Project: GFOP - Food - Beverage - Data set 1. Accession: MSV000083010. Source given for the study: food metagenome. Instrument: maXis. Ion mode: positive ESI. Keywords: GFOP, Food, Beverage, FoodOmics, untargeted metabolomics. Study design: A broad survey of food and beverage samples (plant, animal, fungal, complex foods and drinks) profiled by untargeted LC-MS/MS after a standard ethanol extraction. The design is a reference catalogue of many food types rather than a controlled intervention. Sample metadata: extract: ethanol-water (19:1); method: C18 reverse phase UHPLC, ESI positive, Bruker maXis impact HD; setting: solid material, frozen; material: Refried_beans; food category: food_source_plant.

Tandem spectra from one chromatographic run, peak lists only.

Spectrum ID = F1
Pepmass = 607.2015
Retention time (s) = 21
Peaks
265.0853 / 100;
119.0160 / 42;
136.0426 / 38;
266.0880 / 12;
130.0498 / 8;
248.0589 / 8;
202.0537 / 7;
267.0827 / 5;
138.0376 / 2;
120.0190 / 2;
137.0452 / 2
END

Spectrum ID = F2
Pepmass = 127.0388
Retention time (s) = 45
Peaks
127.0396 / 100;
109.0296 / 15;
84.0809 / 9;
97.0297 / 4
END

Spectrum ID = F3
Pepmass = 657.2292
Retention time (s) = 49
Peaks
188.0709 / 100;
205.0972 / 38;
189.0735 / 12;
146.0603 / 6;
206.0999 / 5;
291.0869 / 4;
139.0389 / 3;
159.0910 / 2
END

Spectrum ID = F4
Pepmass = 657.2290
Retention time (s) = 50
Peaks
188.0708 / 100;
205.0974 / 34;
189.0738 / 12;
146.0601 / 8;
206.1008 / 5;
291.0866 / 4;
159.0921 / 3;
139.0387 / 2
END

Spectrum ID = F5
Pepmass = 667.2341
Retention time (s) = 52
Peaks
188.0707 / 100;
205.0966 / 44;
622.0294 / 39;
189.0745 / 13;
146.0609 / 9;
206.0992 / 5;
623.0308 / 5;
159.0931 / 3
END

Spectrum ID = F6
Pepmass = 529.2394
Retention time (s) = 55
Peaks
188.0709 / 100;
205.0970 / 25;
189.0736 / 13;
146.0603 / 11;
206.1008 / 3;
144.0806 / 3
END

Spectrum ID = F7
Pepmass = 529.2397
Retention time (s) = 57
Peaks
188.0708 / 100;
205.0973 / 23;
189.0745 / 15;
146.0601 / 10;
206.1011 / 3;
144.0802 / 3;
159.0926 / 3
END

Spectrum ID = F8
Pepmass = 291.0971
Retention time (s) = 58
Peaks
145.0323 / 100;
84.0445 / 38;
139.0377 / 22;
130.0522 / 14;
116.0533 / 14;
123.0414 / 13;
162.0575 / 11;
99.0280 / 10;
192.0315 / 10;
147.0422 / 9;
146.0298 / 6;
143.0191 / 6;
73.0112 / 5;
206.0552 / 5;
182.0605 / 5;
124.0440 / 5
END

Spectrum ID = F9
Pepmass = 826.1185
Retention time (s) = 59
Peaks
622.0294 / 100;
188.0708 / 25;
623.0327 / 16;
205.0975 / 15;
189.0732 / 4;
624.0311 / 2;
206.1007 / 2
END

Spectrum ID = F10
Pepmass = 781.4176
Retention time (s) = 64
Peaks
261.1443 / 100;
262.1483 / 14;
132.1017 / 11;
244.1174 / 3
END

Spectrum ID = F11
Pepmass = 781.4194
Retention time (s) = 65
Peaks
261.1446 / 100;
262.1483 / 13;
132.1020 / 12;
244.1189 / 4
END

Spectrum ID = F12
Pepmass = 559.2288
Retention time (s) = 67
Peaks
317.1022 / 100;
261.1451 / 20;
318.1006 / 18;
335.1135 / 17;
299.0908 / 13;
298.0985 / 13;
559.2273 / 12;
132.1019 / 11;
136.0611 / 10;
289.1088 / 10;
430.1863 / 6;
290.0946 / 6;
186.0073 / 5;
319.1028 / 5;
271.0977 / 5;
204.0175 / 4;
428.1339 / 4;
158.0120 / 3
END

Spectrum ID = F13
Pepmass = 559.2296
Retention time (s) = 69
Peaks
317.1021 / 100;
318.1046 / 19;
559.2314 / 18;
335.1140 / 18;
299.0930 / 16;
261.1454 / 16;
289.1107 / 9;
136.0613 / 7;
132.1021 / 7;
298.0961 / 7;
244.1171 / 6;
428.1409 / 5;
204.0174 / 5;
300.0772 / 5;
430.1834 / 4;
186.0070 / 4;
336.1166 / 3;
222.0230 / 3
END

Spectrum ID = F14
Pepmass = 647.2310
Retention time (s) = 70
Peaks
261.1445 / 100;
132.1021 / 33;
262.1474 / 16;
244.1180 / 11;
198.1124 / 7;
130.0489 / 3;
86.0964 / 3;
133.1057 / 3
END

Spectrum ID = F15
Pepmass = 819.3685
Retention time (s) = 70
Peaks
559.2281 / 100;
317.1015 / 41;
560.2318 / 24;
261.1431 / 17;
430.1839 / 16;
428.1358 / 14;
335.1138 / 10;
318.1075 / 6;
561.2374 / 6;
597.1743 / 5;
299.0899 / 5;
132.1006 / 5;
283.1266 / 4;
429.1394 / 3;
431.1923 / 3;
244.1184 / 3;
262.1504 / 2
END

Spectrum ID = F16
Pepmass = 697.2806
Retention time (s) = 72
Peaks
261.1444 / 100;
132.1022 / 38;
262.1460 / 15;
244.1169 / 10;
198.1119 / 6;
130.0481 / 3;
86.0970 / 2;
133.1057 / 2
END

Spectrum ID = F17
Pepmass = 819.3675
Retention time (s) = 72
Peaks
559.2310 / 100;
317.1035 / 45;
261.1441 / 35;
560.2327 / 28;
430.1879 / 16;
428.1333 / 15;
299.0963 / 12;
318.1107 / 7;
335.1161 / 7;
561.2352 / 5;
283.1273 / 5;
132.0986 / 5;
431.1952 / 5;
597.1746 / 3;
244.1229 / 3
END

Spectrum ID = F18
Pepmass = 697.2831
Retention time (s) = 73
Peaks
261.1445 / 100;
132.1023 / 31;
262.1487 / 19;
244.1182 / 7;
198.1140 / 5;
130.0514 / 4;
133.1029 / 2;
86.0975 / 2
END

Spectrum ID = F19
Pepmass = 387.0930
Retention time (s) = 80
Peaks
177.0546 / 100;
145.0276 / 51;
117.0344 / 10;
178.0589 / 8;
149.0597 / 8;
146.0320 / 5
END

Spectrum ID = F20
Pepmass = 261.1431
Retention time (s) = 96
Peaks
170.0605 / 100;
188.0707 / 38;
142.0645 / 19;
171.0613 / 11;
189.0724 / 6;
131.0480 / 5;
107.0496 / 5;
145.0725 / 5;
118.0649 / 4;
130.0539 / 4
END

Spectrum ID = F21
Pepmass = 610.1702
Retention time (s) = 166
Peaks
193.0649 / 100;
322.1067 / 54;
233.0593 / 22;
176.0387 / 18;
158.0268 / 11;
323.1123 / 8;
163.0396 / 6;
175.0511 / 6;
305.0833 / 5;
135.0441 / 5;
194.0675 / 5;
304.0970 / 4;
177.0508 / 4;
411.1682 / 4;
207.0690 / 4;
324.1224 / 4;
123.0458 / 4;
139.0381 / 3
END

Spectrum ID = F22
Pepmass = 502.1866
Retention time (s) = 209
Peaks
181.0863 / 100;
193.0648 / 42;
158.0277 / 16;
182.0905 / 14;
322.1063 / 12;
176.0391 / 11;
129.1023 / 10;
233.0586 / 8;
130.0511 / 6;
84.0809 / 4;
136.0764 / 4;
177.0530 / 3;
90.0554 / 3;
166.0615 / 3;
175.0533 / 3;
102.0583 / 3;
323.1092 / 3;
86.0974 / 3
END

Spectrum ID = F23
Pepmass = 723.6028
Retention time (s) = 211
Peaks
136.0763 / 100;
559.1237 / 81;
129.1016 / 79;
560.1272 / 49;
248.1604 / 32;
223.1078 / 24;
723.6014 / 22;
110.0697 / 20;
315.1959 / 19;
84.0826 / 16;
269.1897 / 15;
240.1346 / 13;
285.0370 / 12;
346.1398 / 12;
287.2011 / 11;
159.0777 / 11;
231.0647 / 11;
423.0665 / 11
END

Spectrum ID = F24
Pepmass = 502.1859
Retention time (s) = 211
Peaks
181.0867 / 100;
193.0633 / 27;
158.0272 / 18;
129.1021 / 15;
322.1075 / 15;
176.0390 / 10;
182.0877 / 9;
233.0590 / 8;
86.0954 / 5;
121.0645 / 4;
110.0699 / 4;
120.0805 / 3;
84.0810 / 3;
239.1501 / 3;
179.0196 / 3;
177.0580 / 3;
215.1086 / 3;
149.0614 / 3
END

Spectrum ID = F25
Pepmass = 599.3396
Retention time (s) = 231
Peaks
310.1777 / 100;
213.1232 / 78;
129.1012 / 28;
599.3386 / 16;
229.1549 / 16;
249.1133 / 13;
311.1813 / 12;
569.2643 / 10;
84.0818 / 10;
86.0967 / 10;
136.0740 / 10;
254.1593 / 9;
195.1127 / 9;
214.1263 / 9;
552.2383 / 8;
244.1280 / 8;
110.0723 / 8;
369.1901 / 7
END

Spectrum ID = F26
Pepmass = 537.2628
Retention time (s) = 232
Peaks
537.2659 / 100;
129.1019 / 38;
120.0820 / 30;
375.2126 / 29;
189.0899 / 15;
86.0978 / 14;
535.2145 / 13;
166.0859 / 12;
295.1305 / 12;
135.1159 / 12;
157.0989 / 12;
376.2166 / 12;
167.0837 / 11;
217.0812 / 11;
296.1272 / 10;
110.0722 / 10;
181.0881 / 9;
195.1432 / 8
END

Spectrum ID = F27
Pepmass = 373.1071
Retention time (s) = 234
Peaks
209.0805 / 100;
196.0618 / 15;
210.0835 / 15;
167.0338 / 10;
150.0566 / 5;
119.0164 / 5;
167.0724 / 4;
168.0657 / 3;
165.0531 / 3;
122.0594 / 2;
164.0760 / 2
END

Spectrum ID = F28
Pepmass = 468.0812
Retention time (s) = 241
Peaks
379.0343 / 100;
361.0244 / 99;
287.0552 / 74;
308.0281 / 54;
309.0365 / 42;
343.0111 / 29;
380.0374 / 19;
362.0273 / 17;
288.0591 / 13;
324.9998 / 10;
185.0412 / 9;
263.0773 / 7;
136.0768 / 7;
327.0483 / 5;
381.0349 / 5;
403.0452 / 5;
344.0159 / 4;
127.0397 / 4
END

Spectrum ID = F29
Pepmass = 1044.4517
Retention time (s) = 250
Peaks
1044.4520 / 100;
669.3023 / 92;
709.8030 / 60;
425.1809 / 48;
217.1329 / 42;
831.8621 / 42;
136.0762 / 40;
245.1283 / 39;
670.3046 / 36;
710.3030 / 33;
758.3295 / 32;
408.1903 / 31;
913.8939 / 29;
832.3661 / 28;
913.3940 / 28;
758.8298 / 26;
817.8621 / 22;
701.2921 / 22
END

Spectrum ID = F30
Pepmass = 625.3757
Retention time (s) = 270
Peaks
622.0283 / 100;
623.0317 / 25;
540.0050 / 11;
558.0163 / 4;
477.9897 / 4;
475.9967 / 3;
393.9710 / 3;
541.0078 / 2;
455.9862 / 2
END

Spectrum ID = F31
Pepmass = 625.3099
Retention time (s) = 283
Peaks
622.0279 / 100;
623.0316 / 25;
540.0054 / 12;
558.0170 / 5;
477.9897 / 5;
475.9936 / 2;
393.9725 / 2;
541.0070 / 2;
455.9886 / 2
END

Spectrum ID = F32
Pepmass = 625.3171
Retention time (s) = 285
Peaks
622.0279 / 100;
623.0308 / 26;
540.0058 / 12;
477.9902 / 5;
558.0165 / 4;
475.9926 / 3;
283.1397 / 3;
393.9703 / 3
END

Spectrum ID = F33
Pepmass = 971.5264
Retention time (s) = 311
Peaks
439.3574 / 100;
457.3676 / 61;
421.3488 / 44;
163.0600 / 31;
437.3430 / 28;
141.0177 / 28;
440.3631 / 24;
381.3173 / 20;
458.3728 / 20;
145.0492 / 18;
211.1442 / 16;
971.5262 / 16;
455.3519 / 14;
310.2130 / 14;
177.0385 / 12;
597.3762 / 12;
409.3447 / 11;
419.3309 / 11
END

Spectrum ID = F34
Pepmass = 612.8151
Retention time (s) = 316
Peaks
266.1135 / 100;
267.1184 / 18;
353.7435 / 15;
141.0166 / 12;
284.1245 / 12;
344.7384 / 10;
145.0480 / 8;
354.2452 / 8;
345.2376 / 7;
189.1648 / 6;
324.7195 / 6;
127.0378 / 5;
270.1667 / 5;
163.0606 / 5;
159.0298 / 4;
85.0288 / 4;
91.0398 / 4;
220.1074 / 4
END

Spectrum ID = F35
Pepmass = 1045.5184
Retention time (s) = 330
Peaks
423.3627 / 100;
424.3665 / 35;
405.3497 / 20;
163.0597 / 18;
141.0199 / 13;
145.0486 / 10;
599.3989 / 10;
581.3851 / 9;
527.3726 / 8;
406.3559 / 8;
217.1948 / 7;
203.1810 / 7;
365.3207 / 6;
425.3662 / 6;
582.3859 / 6;
509.3613 / 5;
159.0287 / 4;
600.3959 / 4
END

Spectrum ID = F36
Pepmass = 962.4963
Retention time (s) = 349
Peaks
423.3631 / 100;
441.3732 / 96;
507.1322 / 48;
424.3653 / 45;
129.0539 / 43;
163.0596 / 37;
500.2438 / 35;
141.0180 / 34;
442.3746 / 33;
147.0657 / 27;
491.2401 / 26;
599.3908 / 18;
733.8118 / 17;
733.3124 / 17;
889.4698 / 17;
159.0296 / 16;
500.7477 / 16;
217.1971 / 15
END

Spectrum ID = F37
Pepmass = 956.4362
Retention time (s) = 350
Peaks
441.3723 / 100;
423.3648 / 81;
163.0607 / 51;
141.0187 / 31;
424.3676 / 25;
437.3380 / 23;
260.1237 / 22;
145.0500 / 21;
599.3902 / 20;
159.0296 / 19;
439.3577 / 16;
442.3736 / 15;
217.1938 / 13;
203.1787 / 13;
171.1486 / 12;
177.0387 / 10;
189.1623 / 9;
405.3486 / 9
END

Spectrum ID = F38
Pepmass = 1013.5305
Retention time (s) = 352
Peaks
423.3614 / 100;
511.3784 / 36;
424.3658 / 25;
493.3694 / 23;
405.3540 / 20;
141.0160 / 14;
203.1812 / 12;
129.0540 / 11;
147.0668 / 10;
207.1744 / 9;
425.3745 / 8;
215.1799 / 8;
177.1623 / 8;
189.1646 / 8;
512.3824 / 7;
385.2846 / 7;
217.1935 / 7;
441.3669 / 7
END

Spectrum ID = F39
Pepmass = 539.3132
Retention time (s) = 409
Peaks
483.2480 / 100;
104.1069 / 37;
484.2513 / 16;
337.2737 / 15;
146.9811 / 13;
502.3287 / 9;
539.3107 / 7;
473.1983 / 7;
86.0967 / 4;
337.2052 / 4;
184.0731 / 4;
509.7759 / 3;
503.3329 / 3;
338.2780 / 3;
240.0999 / 2;
439.2233 / 2;
510.2772 / 2;
474.2009 / 2
END

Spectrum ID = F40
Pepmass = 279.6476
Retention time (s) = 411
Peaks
184.0744 / 100;
104.1083 / 49;
198.9693 / 45;
133.0652 / 45;
131.0029 / 43;
124.9988 / 38;
180.9587 / 33;
154.9426 / 31;
136.9314 / 30;
216.9796 / 28;
112.9908 / 26;
162.9481 / 24;
149.0127 / 17;
172.9527 / 16;
139.0340 / 16;
190.9628 / 15;
228.9741 / 15;
210.9642 / 13
END

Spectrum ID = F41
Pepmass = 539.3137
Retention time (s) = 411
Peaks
483.2486 / 100;
104.1066 / 35;
537.3033 / 28;
484.2560 / 23;
337.2743 / 18;
146.9816 / 14;
184.0741 / 12;
473.1999 / 9;
502.3226 / 7;
105.1112 / 7;
278.0810 / 3
END

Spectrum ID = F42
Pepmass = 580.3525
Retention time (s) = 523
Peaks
580.3530 / 100;
309.2803 / 42;
310.2835 / 11
END

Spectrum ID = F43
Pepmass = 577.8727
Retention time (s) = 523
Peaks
309.2802 / 100;
310.2801 / 22
END

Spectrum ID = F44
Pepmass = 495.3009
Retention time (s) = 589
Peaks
494.5672 / 100;
495.5687 / 44;
495.3016 / 33
END

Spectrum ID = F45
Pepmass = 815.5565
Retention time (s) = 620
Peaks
815.5583 / 100;
184.0730 / 25;
813.4944 / 5;
447.2953 / 4;
621.4173 / 4;
505.3375 / 4;
117.0907 / 3;
186.1242 / 3;
244.1650 / 3;
389.2470 / 3;
563.3740 / 3;
737.5065 / 3;
331.2079 / 3;
795.5214 / 3;
157.1217 / 3;
679.4545 / 2
END

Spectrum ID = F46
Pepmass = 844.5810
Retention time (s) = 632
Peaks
844.5826 / 100;
563.3817 / 5;
117.0908 / 5;
175.1326 / 4;
679.4575 / 4;
505.3405 / 3;
389.2567 / 3;
157.1003 / 3;
331.2130 / 3;
795.5668 / 3;
448.2900 / 3;
737.5220 / 3;
621.4102 / 2;
447.2969 / 2
END

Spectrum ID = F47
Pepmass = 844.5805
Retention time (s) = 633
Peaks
844.5813 / 100;
447.2990 / 8;
505.3297 / 6;
621.4254 / 5;
157.1045 / 5;
233.1734 / 5;
563.3741 / 4;
331.2103 / 4;
795.5359 / 3;
679.4594 / 3;
680.4554 / 3;
184.0751 / 3;
186.1233 / 3;
215.1495 / 3;
175.1309 / 3;
796.5508 / 3;
389.2607 / 2
END

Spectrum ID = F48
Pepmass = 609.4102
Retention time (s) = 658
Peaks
609.4109 / 100;
563.3837 / 8;
447.2899 / 7
END

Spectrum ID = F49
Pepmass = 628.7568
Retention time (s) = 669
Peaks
628.7564 / 100;
621.4197 / 8;
467.3088 / 7;
505.3273 / 7;
438.2900 / 6;
447.2955 / 5;
365.1067 / 5
END

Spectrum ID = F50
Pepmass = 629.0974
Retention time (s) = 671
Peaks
629.0928 / 100;
389.2501 / 8;
505.3300 / 5;
409.2643 / 5;
447.2880 / 4;
438.2807 / 4;
621.4214 / 4;
380.2439 / 3
END

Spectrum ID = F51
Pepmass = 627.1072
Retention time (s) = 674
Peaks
624.0330 / 100;
625.0278 / 15;
542.0103 / 10;
389.2476 / 10;
380.1532 / 10;
623.0338 / 10;
438.2828 / 9;
624.3929 / 9;
563.3766 / 8;
625.4123 / 8;
467.3041 / 8;
505.3365 / 7
END

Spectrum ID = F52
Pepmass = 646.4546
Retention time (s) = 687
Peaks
447.2940 / 100;
438.2909 / 82;
496.3348 / 65;
371.2445 / 60;
505.3423 / 53;
621.4139 / 52;
563.3757 / 48;
313.1953 / 43;
409.2660 / 42;
564.3705 / 42;
87.0456 / 40;
389.2416 / 40;
643.5848 / 40;
175.1352 / 39;
331.2079 / 39;
467.3024 / 39;
496.8225 / 36
END

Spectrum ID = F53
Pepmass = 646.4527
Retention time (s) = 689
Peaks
621.4192 / 100;
447.2938 / 92;
389.2560 / 76;
417.2488 / 52;
438.2811 / 51;
632.4233 / 49;
505.3421 / 46;
331.2147 / 44;
525.3546 / 43;
591.3787 / 42
END

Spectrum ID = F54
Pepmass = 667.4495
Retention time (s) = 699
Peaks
667.4490 / 100;
447.2950 / 6;
651.4281 / 6;
651.7737 / 5;
380.2488 / 5;
475.3071 / 4;
452.2851 / 4;
621.4094 / 4;
394.7491 / 4;
438.2924 / 4;
365.1072 / 4
END

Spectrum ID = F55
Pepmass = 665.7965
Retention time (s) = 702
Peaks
447.2944 / 100;
467.3080 / 67;
496.8378 / 61;
438.2928 / 60;
651.7673 / 57;
380.2523 / 55;
175.1312 / 55;
651.4340 / 52;
475.2984 / 51;
649.4123 / 48;
621.4161 / 43;
525.3500 / 41;
652.1028 / 41;
452.2903 / 38
END

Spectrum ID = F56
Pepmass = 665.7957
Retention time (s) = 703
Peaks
447.2854 / 100;
467.3078 / 90;
563.3764 / 69;
505.3335 / 63;
389.2548 / 60;
409.2679 / 54;
467.8087 / 54;
394.2497 / 50;
438.2858 / 49;
175.1366 / 40;
621.4166 / 39
END

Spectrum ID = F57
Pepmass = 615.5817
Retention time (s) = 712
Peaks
615.5807 / 100;
365.1113 / 5
END

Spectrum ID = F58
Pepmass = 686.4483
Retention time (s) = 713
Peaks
686.4454 / 100;
683.4285 / 5;
533.3300 / 4;
475.2897 / 4;
417.2468 / 3;
591.3769 / 3;
649.4109 / 3;
481.8068 / 3;
527.1638 / 3;
423.2634 / 3;
670.7812 / 3;
539.3408 / 3
END

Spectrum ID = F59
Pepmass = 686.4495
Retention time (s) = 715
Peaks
686.4468 / 100;
671.1131 / 9;
670.7727 / 7;
527.1669 / 7;
533.3285 / 5;
87.0448 / 5;
394.2361 / 5;
417.2502 / 5;
683.4548 / 5;
591.3666 / 4;
684.4413 / 4;
447.2998 / 3
END

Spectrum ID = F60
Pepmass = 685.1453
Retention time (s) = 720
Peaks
615.4975 / 100;
616.4958 / 49;
683.4341 / 35;
467.3142 / 24;
564.3744 / 24;
389.2534 / 23;
157.1241 / 23;
447.2953 / 22;
671.1161 / 22;
525.3964 / 21
END

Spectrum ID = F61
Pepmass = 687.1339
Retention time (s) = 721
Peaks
687.1328 / 100;
685.4350 / 55;
467.3116 / 7;
389.2475 / 5;
496.3338 / 5;
496.8297 / 5;
527.1624 / 5;
409.7636 / 4;
615.4916 / 4;
621.4141 / 4;
438.2871 / 4;
525.3568 / 4;
683.4235 / 4;
505.3307 / 4;
616.4998 / 3;
670.7845 / 3;
351.7283 / 3;
380.2495 / 3
END

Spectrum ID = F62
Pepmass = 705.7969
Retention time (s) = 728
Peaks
705.7987 / 100;
641.5142 / 13;
423.2634 / 9;
690.4575 / 9;
690.8024 / 8;
649.4099 / 7;
642.5096 / 7;
533.3368 / 5
END

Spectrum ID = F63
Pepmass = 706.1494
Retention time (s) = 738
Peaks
706.1482 / 100;
679.4722 / 8;
380.2457 / 8;
467.3251 / 7;
690.1332 / 6
END
